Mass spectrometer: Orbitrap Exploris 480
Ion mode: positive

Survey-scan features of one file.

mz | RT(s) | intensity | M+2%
627.533 | 64 | 3.2e5 | -
642.566 | 64 | 3.2e5 | -
649.565 | 64 | 2.3e5 | -
630.619 | 64 | 2.1e5 | -
609.360 | 65 | 5.2e5 | -
633.538 | 65 | 4.1e5 | -
647.385 | 65 | 3.8e5 | -
613.511 | 65 | 3.1e5 | -
618.564 | 65 | 2.3e5 | -
603.495 | 65 | 2.0e6 | -
629.509 | 65 | 6.3e5 | -
637.391 | 65 | 4.7e5 | -
639.606 | 65 | 3.2e5 | -
643.566 | 65 | 2.8e5 | -
611.542 | 65 | 2.6e5 | -
638.429 | 65 | 2.0e5 | -
605.204 | 66 | 3.5e5 | -
619.562 | 66 | 3.4e5 | -
630.546 | 66 | 2.1e5 | -
621.395 | 67 | 6.3e5 | -
635.596 | 67 | 5.6e5 | -
629.587 | 67 | 4.9e5 | -
623.523 | 67 | 4.2e5 | -
632.634 | 67 | 4.2e5 | -
617.546 | 67 | 4.0e5 | -
634.541 | 67 | 3.5e5 | -
641.537 | 67 | 3.0e5 | -
622.617 | 67 | 2.9e5 | -
608.525 | 67 | 2.3e5 | -
648.387 | 67 | 2.1e5 | -
620.497 | 67 | 2.0e5 | -
606.552 | 67 | 1.0e6 | -
606.511 | 67 | 8.1e5 | -
619.312 | 67 | 7.8e5 | -
612.553 | 67 | 6.5e5 | -
631.490 | 67 | 5.4e5 | -
624.372 | 67 | 5.0e5 | -
638.356 | 67 | 4.2e5 | -
603.315 | 67 | 4.0e5 | -
602.416 | 67 | 3.8e5 | -
639.405 | 67 | 3.7e5 | -
625.318 | 67 | 3.6e5 | -
641.301 | 67 | 3.2e5 | -
609.559 | 67 | 3.0e5 | -
603.461 | 67 | 2.7e5 | -
624.556 | 67 | 2.5e5 | -
627.604 | 67 | 2.2e5 | -
620.599 | 67 | 2.1e5 | -
615.495 | 68 | 2.7e6 | -
631.561 | 68 | 4.8e5 | -
620.436 | 68 | 3.0e5 | -
617.622 | 68 | 2.8e5 | -
639.495 | 69 | 1.0e6 | -
631.526 | 69 | 6.0e5 | -
642.602 | 69 | 4.0e5 | -
633.482 | 69 | 2.9e5 | -
636.633 | 69 | 2.3e5 | -
635.414 | 69 | 2.2e5 | -
625.552 | 69 | 2.1e5 | -
601.556 | 70 | 5.7e5 | -
642.512 | 70 | 5.3e5 | -
640.583 | 70 | 5.0e5 | -
608.632 | 70 | 3.4e5 | -
611.464 | 70 | 2.8e5 | -
648.519 | 70 | 2.2e5 | -
633.637 | 70 | 2.0e5 | -
632.347 | 70 | 2.0e5 | -
615.371 | 70 | 5.7e6 | -
628.374 | 70 | 4.6e6 | -
628.586 | 70 | 6.9e5 | -
606.618 | 70 | 6.2e5 | -
645.498 | 70 | 5.9e5 | -
619.492 | 70 | 3.9e5 | -
627.570 | 70 | 3.6e5 | -
626.569 | 70 | 3.2e5 | -
607.324 | 70 | 2.2e5 | -
611.302 | 70 | 2.2e5 | -
637.588 | 70 | 2.2e5 | -
638.607 | 70 | 2.1e5 | -
638.393 | 70 | 2.0e5 | -
609.396 | 71 | 2.8e6 | -
601.518 | 71 | 2.7e6 | -
605.508 | 71 | 1.8e6 | -
607.566 | 71 | 1.7e6 | -
634.454 | 71 | 1.2e6 | 37
600.467 | 71 | 1.2e6 | -
600.506 | 71 | 1.0e6 | -
644.529 | 71 | 5.1e5 | -
640.500 | 71 | 4.8e5 | -
620.633 | 71 | 4.3e5 | -
611.356 | 71 | 4.1e5 | -
610.539 | 71 | 3.3e5 | -
634.648 | 71 | 3.2e5 | -
621.579 | 71 | 3.1e5 | -
649.612 | 71 | 2.8e5 | -
638.571 | 71 | 2.8e5 | -
603.605 | 71 | 2.8e5 | -
629.474 | 71 | 2.5e5 | -
688.573 | 73 | 1.1e6 | -
690.569 | 74 | 3.6e5 | -
